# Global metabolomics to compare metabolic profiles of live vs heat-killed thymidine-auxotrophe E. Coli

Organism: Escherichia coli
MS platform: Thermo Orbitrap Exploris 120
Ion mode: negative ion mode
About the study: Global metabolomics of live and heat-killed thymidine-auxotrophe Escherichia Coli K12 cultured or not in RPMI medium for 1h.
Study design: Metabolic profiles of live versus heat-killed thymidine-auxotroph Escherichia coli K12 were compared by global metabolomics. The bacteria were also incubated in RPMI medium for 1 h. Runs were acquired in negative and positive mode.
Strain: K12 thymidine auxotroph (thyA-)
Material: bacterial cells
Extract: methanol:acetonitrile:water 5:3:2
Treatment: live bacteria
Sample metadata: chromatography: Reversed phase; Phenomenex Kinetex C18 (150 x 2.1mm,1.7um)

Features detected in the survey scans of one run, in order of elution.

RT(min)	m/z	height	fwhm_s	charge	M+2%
2.10	459.202	4.0e5	1	-	-
2.10	421.263	2.9e5	11	-	-
2.10	455.276	2.8e5	5	-	-
2.10	449.174	2.1e5	3	-	-
2.10	404.328	1.5e5	6	-	-
2.10	219.088	1.3e5	12	-	-
2.10	612.387	1.2e5	1	-	-
2.10	118.016	1.1e5	7	-	-
2.10	389.287	3.4e5	3	-	-
2.10	565.396	2.3e5	2	-	-
2.10	351.217	2.3e5	5	-	-
2.10	359.120	2.1e5	12	-	-
2.10	379.234	1.3e5	2	-	-
2.11	443.196	7.0e5	13	-	-
2.11	585.492	2.5e5	3	-	-
2.11	445.222	2.2e5	5	-	-
2.11	125.900	1.5e5	5	-	-
2.11	447.245	2.0e5	2	-	-
2.11	714.508	1.4e5	4	-	-
2.11	341.252	1.3e5	9	-	-
2.11	167.144	1.2e5	1	-	-
2.11	253.181	1.2e5	2	-	-
2.12	375.269	1.7e5	1	-	-
2.12	501.201	1.6e5	4	-	-
2.12	472.258	1.5e5	5	-	-
2.12	423.153	1.2e5	2	-	-
2.12	93.824	3.0e5	3	-	-
2.12	161.914	1.6e5	5	-	-
2.12	313.113	1.3e5	2	-	-
2.12	289.087	1.1e5	2	-	-
2.13	194.082	2.8e5	1	-	-
2.13	367.168	2.2e5	11	-	-
2.13	147.019	1.4e5	1	-	-
2.13	389.340	1.4e5	5	-	-
2.13	363.274	1.4e5	6	-	-
2.13	355.143	1.1e5	2	-	-
2.13	257.212	3.5e5	4	-	-
2.13	327.218	1.9e5	2	-	-
2.14	444.261	1.9e5	3	-	-
2.14	397.236	1.6e5	10	-	-
2.14	135.042	1.6e5	12	-	-
2.14	97.328	4.9e5	2	-	-
2.14	531.248	3.4e5	17	-	-
2.14	311.223	2.8e5	4	-	-
2.14	253.145	2.1e5	1	-	-
2.14	358.123	1.9e5	3	-	-
2.14	389.255	2.7e5	8	-	-
2.14	125.900	2.0e5	5	-	-
2.14	269.249	1.3e5	2	-	-
2.14	655.356	1.3e5	1	-	-
2.14	344.271	1.2e5	2	-	-
2.14	669.299	1.1e5	3	-	-
2.15	269.212	6.7e5	2	-	-
2.15	547.422	3.4e5	3	-	-
2.15	481.330	1.6e5	2	-	-
2.15	689.575	4.3e5	2	-	-
2.15	375.257	4.3e5	6	-	-
2.15	407.283	3.8e5	9	-	-
2.15	318.905	3.4e5	2	-	-
2.15	435.278	3.2e5	6	-	-
2.15	665.449	3.0e5	2	-	-
2.15	417.208	2.5e5	4	-	-
2.15	603.178	2.3e5	4	-	-
2.15	432.868	1.8e5	1	-	-
2.15	377.086	1.6e5	9	-	-
2.15	344.170	1.5e5	1	-	-
2.15	447.172	1.5e5	11	-	-
2.15	433.262	1.4e5	3	-	-
2.15	581.187	1.3e5	2	-	-
2.16	357.247	4.6e5	12	-	-
2.16	83.050	4.5e5	1	-	-
2.16	466.847	3.7e5	1	-	-
2.16	476.876	3.3e5	1	-	-
2.16	597.447	1.9e5	2	-	-
2.16	135.945	1.7e5	5	-	-
2.16	408.269	6.3e5	4	-	-
2.16	430.871	4.7e5	1	-	-
2.16	731.569	3.5e5	2	-	-
2.16	470.286	3.1e5	11	-	-
2.16	183.139	3.1e5	2	-	-
2.16	427.201	2.6e5	6	-	-
2.16	456.271	2.5e5	4	-	-
2.17	243.197	7.6e5	2	-	-
2.17	403.252	6.7e5	18	-	-
2.17	390.330	2.7e5	4	-	-
2.17	127.040	2.2e5	1	-	-
2.17	112.999	2.0e5	9	-	-
2.17	527.199	1.8e5	8	-	-
2.17	659.547	1.5e5	2	-	-
2.17	457.221	1.4e5	2	-	-
2.17	225.150	4.6e5	4	-	-
2.17	375.314	4.1e5	14	-	-
2.17	93.824	4.0e5	3	-	-
2.17	455.277	3.5e5	8	-	-
2.17	96.922	2.0e5	10	-	-
2.17	519.378	1.8e5	5	-	-
2.18	405.304	7.5e5	8	-	-
2.18	367.161	7.1e5	15	-	-
2.18	455.267	6.4e5	17	-	-
2.18	779.590	4.9e5	8	-	-
